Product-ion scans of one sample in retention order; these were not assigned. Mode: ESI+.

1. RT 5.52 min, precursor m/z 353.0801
mz,intensity
353.081,100
351.219,35
351.189,14
351.112,14
337.254,13
335.237,13
334.184,15
332.660,14
331.194,14
317.216,23
317.192,16
314.186,14
302.120,14
263.079,14
255.089,14
251.133,14
192.144,14
169.100,14
168.122,14
127.077,14
125.066,15
119.120,16
107.087,14
105.036,13
103.079,13
97.103,14
97.066,13
95.091,16

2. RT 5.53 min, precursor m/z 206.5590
mz,intensity
204.051,54
202.014,19
197.041,3
197.010,63
196.055,12
195.963,6
195.054,65
194.960,12
191.104,20
182.995,5
180.105,13
180.004,11
179.003,35
165.107,16
164.169,6
160.994,49
154.079,3
125.159,11
119.006,18
107.139,14
107.040,18
105.070,15
105.035,100

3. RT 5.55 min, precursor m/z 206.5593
mz,intensity
204.054,20
199.193,5
197.016,39
196.055,15
195.049,51
190.130,14
179.006,23
169.975,9
161.991,13
160.991,100
157.013,18
149.068,12
121.101,12
106.036,27
105.071,17
105.034,86
97.066,21

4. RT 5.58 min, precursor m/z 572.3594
mz,intensity
570.192,2
569.250,3
569.202,2
555.340,2
552.316,2
520.329,3
489.342,2
397.214,3
395.342,2
347.235,3
337.107,21
315.128,2
314.039,2
300.286,2
274.129,2
261.112,7
260.246,4
259.247,24
258.245,100
252.127,2
241.251,2
240.233,10
227.133,2
203.139,3
183.174,3
157.107,2
149.059,7
109.107,2

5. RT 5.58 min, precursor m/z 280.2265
mz,intensity
280.227,100
263.236,24
263.193,16
261.225,24
243.214,18
235.148,16
222.807,16
196.094,15
183.178,15
183.130,15
181.160,18
180.113,15
159.117,16
155.139,27
150.016,17
147.118,15
135.117,15
125.133,25
123.114,19
121.101,17
115.077,14
109.103,18
109.067,15
109.007,17
106.075,15
97.105,16
95.086,29
83.087,17

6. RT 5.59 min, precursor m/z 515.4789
mz,intensity
513.289,13
504.200,10
497.266,12
495.317,13
386.148,10
361.197,11
360.117,10
356.109,12
344.227,11
337.106,12
328.161,10
325.212,12
321.170,10
307.228,10
259.246,18
258.272,19
258.244,100
240.232,13
233.225,11
213.126,10
201.160,13
187.116,10
181.123,16
161.134,10
149.064,20
143.109,11
111.142,12
106.075,13

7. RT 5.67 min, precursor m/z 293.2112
mz,intensity
293.213,100
275.198,15
267.049,10
247.218,13
237.172,12
220.138,13
220.020,11
215.120,16
205.162,12
202.062,14
177.126,15
171.112,10
163.154,12
160.125,11
152.114,11
151.112,28
149.099,13
138.128,10
134.139,12
127.119,11
125.095,10
123.080,10
119.084,11
107.089,12
105.042,15
95.088,13
95.051,10
93.074,13

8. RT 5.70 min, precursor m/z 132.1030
mz,intensity
132.103,87
121.066,15
113.968,18
86.097,100

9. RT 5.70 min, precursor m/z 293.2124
mz,intensity
293.214,100
277.149,15
276.216,17
275.199,24
259.179,12
257.151,25
249.184,14
247.168,13
229.199,14
223.130,14
215.182,21
209.229,13
193.163,13
179.111,15
177.135,13
165.092,21
163.114,14
155.145,14
152.082,14
151.114,21
151.073,13
147.079,13
135.118,22
121.107,12
107.087,14
95.052,21
87.073,12
83.085,15

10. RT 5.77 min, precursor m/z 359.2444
mz,intensity
359.248,22
357.262,17
341.226,11
313.199,7
249.195,6
246.112,6
244.136,6
219.181,6
218.147,19
217.145,100
199.134,25
195.027,7
190.089,7
189.114,13
177.097,9
171.139,11
171.102,23
164.083,10
163.077,44
151.075,10
149.062,22
135.082,12
125.097,27
125.059,7
105.071,6
105.034,16
98.105,6
97.103,7

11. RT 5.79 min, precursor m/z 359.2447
mz,intensity
357.266,11
348.689,9
341.213,9
339.257,9
323.297,8
277.245,8
253.182,9
231.050,9
217.146,34
210.981,10
199.131,21
193.091,10
189.156,8
189.116,15
171.138,14
171.106,11
169.052,8
164.080,16
163.077,100
150.067,21
149.057,17
143.000,9
125.098,24
123.084,9
121.104,9
109.102,8
107.093,10
105.035,20

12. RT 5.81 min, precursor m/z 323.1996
mz,intensity
323.200,54
321.205,4
305.260,3
304.141,3
268.143,8
267.138,47
265.130,4
251.070,6
249.125,8
245.121,3
212.072,4
211.076,43
202.074,3
193.099,4
193.065,15
183.078,3
174.967,3
174.948,4
169.093,4
155.012,31
139.001,3
138.004,6
137.003,100
133.101,4
113.060,4
109.006,14
97.100,4
95.086,4

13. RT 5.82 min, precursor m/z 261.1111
mz,intensity
261.111,100
259.253,9
251.140,18
245.166,17
244.176,12
243.216,21
242.211,7
235.084,24
225.153,12
222.055,16
217.140,18
202.074,20
191.088,12
187.157,25
187.100,17
183.143,19
183.038,17
161.008,15
159.122,9
153.973,17
149.148,10
146.109,19
135.076,15
126.102,21
121.066,22
117.092,17
99.045,19
93.072,13

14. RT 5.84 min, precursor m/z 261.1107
mz,intensity
261.112,100
259.253,15
245.173,15
244.726,9
244.173,9
243.192,19
243.162,12
243.137,8
227.165,14
222.060,11
217.149,20
208.138,17
201.890,2
200.072,6
188.118,12
177.177,9
161.137,18
149.133,14
140.166,11
139.130,12
125.093,12
125.019,14
111.086,14
101.095,10
100.124,10
97.098,18

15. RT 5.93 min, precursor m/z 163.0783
mz,intensity
163.078,100
106.037,5
105.035,52

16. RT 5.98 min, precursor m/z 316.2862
mz,intensity
316.287,73
299.271,2
298.272,6
256.238,3
255.233,15
150.065,13
149.062,100
107.090,3
106.088,59
105.035,12
95.088,3
88.076,10

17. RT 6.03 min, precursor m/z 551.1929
mz,intensity
385.130,2
342.106,3
341.103,9
194.091,4
193.089,41
150.065,10
149.062,100
105.035,12

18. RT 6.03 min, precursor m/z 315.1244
mz,intensity
255.238,3
150.064,10
149.062,100
106.088,14
106.036,2
105.035,10
88.077,2

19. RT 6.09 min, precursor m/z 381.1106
mz,intensity
381.111,100
379.225,6
365.269,8
365.239,8
364.313,15
363.312,54
345.282,7
339.210,6
316.689,6
297.237,7
293.169,7
257.246,7
250.192,7
213.238,7
208.025,6
195.162,9
195.125,7
177.111,7
175.035,6
169.173,6
151.035,6
139.076,6
133.087,8
107.071,6
105.035,8
95.100,9
93.074,8
89.064,7

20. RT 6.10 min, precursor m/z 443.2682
mz,intensity
365.316,3
364.315,25
363.312,100
195.124,19
177.113,4
151.098,2
133.087,13
89.060,6

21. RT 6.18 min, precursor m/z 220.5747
mz,intensity
219.043,5
218.069,10
215.025,26
210.069,11
209.171,6
209.066,48
205.120,8
201.188,6
200.042,15
197.047,8
197.012,19
196.953,8
195.124,9
193.019,6
188.978,12
179.006,8
178.123,9
175.817,9
163.078,21
161.996,9
161.095,12
160.988,26
149.138,14
105.035,100
94.078,12

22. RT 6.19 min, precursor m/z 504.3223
mz,intensity
425.368,16
424.365,63
409.345,4
408.343,28
407.340,100
257.248,2
240.153,2
239.151,8
213.223,3
195.123,3
177.114,6
169.197,2
151.098,6
134.092,2
133.087,16
89.061,7

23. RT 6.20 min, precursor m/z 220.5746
mz,intensity
218.067,29
216.023,18
215.022,28
210.012,21
209.066,49
204.967,10
203.141,24
203.039,17
197.014,56
194.977,20
182.970,28
180.995,27
176.144,19
163.124,7
163.079,27
160.994,23
154.082,12
150.067,24
133.103,17
121.147,12
107.042,17
106.041,17
105.035,100

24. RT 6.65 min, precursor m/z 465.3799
mz,intensity
465.379,100
451.359,4
446.372,5
445.366,4
427.354,5
377.331,4
373.214,4
333.192,5
315.290,7
285.180,4
284.180,4
283.178,53
271.265,6
232.127,5
221.140,8
210.120,4
199.122,3
178.118,3
177.114,33
134.092,4
133.087,56
132.106,5
127.151,6
117.090,4
113.134,11
99.119,8
89.062,26
85.103,7

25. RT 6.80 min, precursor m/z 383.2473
mz,intensity
362.238,4
343.692,4
341.216,4
321.109,4
304.286,4
303.290,9
277.094,5
251.079,4
249.190,3
205.043,3
199.039,4
189.016,4
187.065,4
187.028,19
181.005,3
169.015,3
144.079,4
141.168,3
133.094,3
126.985,3
124.996,4
113.132,8
108.074,5
107.072,100
104.050,3
99.118,4
91.058,4
89.061,9

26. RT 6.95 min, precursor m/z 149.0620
mz,intensity
149.061,100
131.034,6
116.970,4
106.038,5
105.136,2
105.035,19
99.100,6
91.054,5

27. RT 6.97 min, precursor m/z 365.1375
mz,intensity
365.139,100
363.265,9
363.233,5
363.176,4
350.190,7
348.325,8
347.317,7
344.171,4
327.229,6
293.214,6
288.282,5
282.757,5
256.151,5
199.118,6
183.994,5
155.103,8
151.098,5
143.117,8
133.088,7
133.016,7
127.144,5
111.075,7
101.954,7
99.118,5
98.099,7
96.094,7
89.060,6
85.104,8

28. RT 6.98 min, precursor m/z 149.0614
mz,intensity
149.061,100
143.995,8
131.095,6
105.036,11

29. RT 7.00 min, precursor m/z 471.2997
mz,intensity
469.327,4
464.311,4
393.351,6
392.347,32
391.344,100
374.367,3
373.213,4
367.194,3
362.229,3
329.300,3
299.916,2
297.738,3
285.280,6
261.113,3
243.150,2
231.059,3
195.123,29
177.112,8
172.091,2
152.102,2
151.074,2
144.079,5
133.087,23
128.153,3
124.990,3
113.132,3
107.069,3
89.060,19

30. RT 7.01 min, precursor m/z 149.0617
mz,intensity
149.062,100
127.966,4
106.039,7
105.035,29

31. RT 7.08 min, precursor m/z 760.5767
mz,intensity
760.577,100
757.583,12
657.308,7
617.223,7
593.367,9
451.278,8
446.243,16
445.297,10
445.234,57
389.162,10
369.299,9
333.102,8
315.101,7
314.757,7
289.177,8
285.188,7
256.116,7
254.138,7
251.183,7
222.148,14
221.138,7
198.092,8
177.113,16
141.175,7
133.087,38
127.153,7
117.090,7
89.061,7

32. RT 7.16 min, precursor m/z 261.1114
mz,intensity
261.109,100
257.981,9
246.146,8
243.171,8
227.985,2
227.790,4
226.959,3
225.150,8
206.126,9
199.047,12
176.902,8
165.092,8
149.111,3
125.883,10
97.070,10
95.083,8
94.963,1

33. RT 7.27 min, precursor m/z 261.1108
mz,intensity
261.111,100
253.755,4
245.231,7
245.109,7
243.232,12
243.149,6
230.118,6
227.172,16
202.198,13
199.095,8
185.104,8
183.087,5
168.120,7
165.161,9
151.116,9
141.088,5
126.093,7
85.118,12

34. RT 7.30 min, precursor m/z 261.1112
mz,intensity
261.112,100
245.218,8
244.068,8
243.236,6
243.134,8
242.112,12
233.906,6
232.121,9
225.147,9
217.146,6
201.016,8
191.996,8
185.210,4
167.101,8
153.087,6
151.106,1
137.135,8
125.099,8
99.046,6

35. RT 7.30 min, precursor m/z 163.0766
mz,intensity
163.078,100
133.978,37
129.050,31
106.035,6
105.054,24
105.034,95
91.058,11

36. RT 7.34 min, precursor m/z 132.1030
mz,intensity
132.103,100
126.967,10
121.022,10
113.966,8
112.016,10
111.021,20
109.013,10
108.949,3
101.079,6
101.013,11
100.014,7
87.103,7
86.098,81

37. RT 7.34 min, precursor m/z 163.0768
mz,intensity
163.077,100
106.040,31
105.053,45
105.038,64
91.056,32

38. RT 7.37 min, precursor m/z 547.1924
mz,intensity
545.493,4
545.404,100
544.364,3
527.374,3
504.329,3
482.792,3
393.198,3
349.291,3
339.110,4
338.110,20
337.105,67
336.856,4
313.263,3
310.214,3
267.059,3
266.186,3
265.136,3
235.794,3
235.086,3
234.075,3
233.082,12
223.105,4
171.060,3
153.094,3
134.086,3
113.134,3
96.093,4
89.060,4

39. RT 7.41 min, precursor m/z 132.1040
mz,intensity
132.105,96
130.157,15
117.959,13
115.970,9
114.054,9
113.965,18
112.965,7
92.057,3
87.105,11
86.098,100

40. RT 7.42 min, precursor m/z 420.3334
mz,intensity
420.338,9
405.222,7
392.349,9
380.063,8
366.346,11
357.193,11
353.072,10
341.268,9
337.124,8
325.270,8
293.119,8
279.710,11
271.163,8
239.177,8
238.056,7
237.048,10
209.131,9
195.133,7
181.175,7
179.996,9
172.165,9
172.140,13
171.140,100
149.058,8
133.092,9
127.115,9
115.961,9
107.090,9

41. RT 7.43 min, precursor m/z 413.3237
mz,intensity
413.326,100
411.308,7
396.383,6
395.367,6
392.991,6
379.342,6
377.255,6
371.167,8
365.152,6
337.306,6
337.117,5
293.803,5
275.161,6
274.271,7
239.100,6
233.225,5
217.188,6
205.123,6
189.167,6
183.100,5
175.112,7
174.999,7
173.131,6
159.121,8
125.097,6
124.125,10
101.065,9
90.065,8

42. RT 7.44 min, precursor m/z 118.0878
mz,intensity
118.088,100
100.040,11
93.437,9
88.856,4

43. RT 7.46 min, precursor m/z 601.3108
mz,intensity
601.310,100
599.471,12
598.489,15
545.245,20
527.237,14
501.287,8
501.252,9
499.239,16
487.456,9
471.171,21
401.214,8
366.140,17
365.140,17
316.103,8
315.095,20
293.173,8
281.188,9
263.208,8
261.110,8
260.031,9
259.036,19
254.145,8
232.170,8
215.142,8
166.126,9
117.060,9
115.075,8
112.090,9

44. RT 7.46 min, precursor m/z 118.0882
mz,intensity
118.087,100
115.288,8
106.522,13

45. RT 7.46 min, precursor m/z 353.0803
mz,intensity
351.344,28
351.303,32
351.277,38
351.210,40
351.185,100
351.121,33
349.331,32
337.211,45
337.160,35
336.310,74
334.232,31
333.193,32
332.363,51
331.297,57
329.928,34
313.288,45
307.263,60
306.013,34
303.186,45
295.291,39
268.280,59
195.107,46
183.114,27
151.094,41
117.094,51
103.059,45
100.070,54
99.062,34

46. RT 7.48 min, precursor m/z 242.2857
mz,intensity
242.286,100
235.175,3
233.098,4
229.088,6
227.157,7
225.151,9
207.132,10
202.973,5
182.058,6
180.124,11
177.119,7
143.088,9
137.100,8
133.101,9
125.057,6
109.065,5
99.120,11
80.949,8

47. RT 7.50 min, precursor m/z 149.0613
mz,intensity
149.062,100
147.084,3
137.893,2
130.970,5
129.064,4
125.139,4
116.976,3
106.039,4
105.035,14
98.965,1
94.889,5
77.020,3

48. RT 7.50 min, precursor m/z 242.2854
mz,intensity
242.286,100
223.127,7
207.098,10
196.125,5
163.075,10
149.104,11
137.963,7
137.098,8
131.113,12
121.103,9
105.032,10
101.101,3
89.863,4

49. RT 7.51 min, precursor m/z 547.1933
mz,intensity
545.399,18
486.140,4
466.467,5
466.424,9
449.387,6
439.298,8
404.301,6
364.241,4
347.258,4
341.283,5
339.105,7
338.107,42
337.106,100
309.966,6
278.196,5
277.209,5
245.137,5
234.082,6
233.076,17
227.061,5
176.984,5
159.119,6
149.068,5
134.089,5
133.086,6
132.101,5
122.068,5
119.082,6

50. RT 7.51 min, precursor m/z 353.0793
mz,intensity
351.212,70
351.174,90
333.219,28
332.302,25
331.301,100
330.174,26
328.331,43
314.292,31
313.282,38
310.312,32
307.088,23
275.289,30
267.281,55
223.187,53
199.968,33
189.096,57
172.118,27
155.115,41
121.103,38
121.070,34
115.058,45
110.105,47
109.102,44
107.089,32
101.047,35
100.064,46
95.089,53
85.105,33

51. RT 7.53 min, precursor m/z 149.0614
mz,intensity
149.061,100
133.983,9
130.977,11
116.972,9
105.034,47

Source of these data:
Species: Homo sapiens
Instrument: maXis
Preparation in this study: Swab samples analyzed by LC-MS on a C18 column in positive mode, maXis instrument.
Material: skin swab, head
Method: C18 column, positive mode, maXis
Title: Surferbiome London
Tags: surferbiome, american gut
Accession: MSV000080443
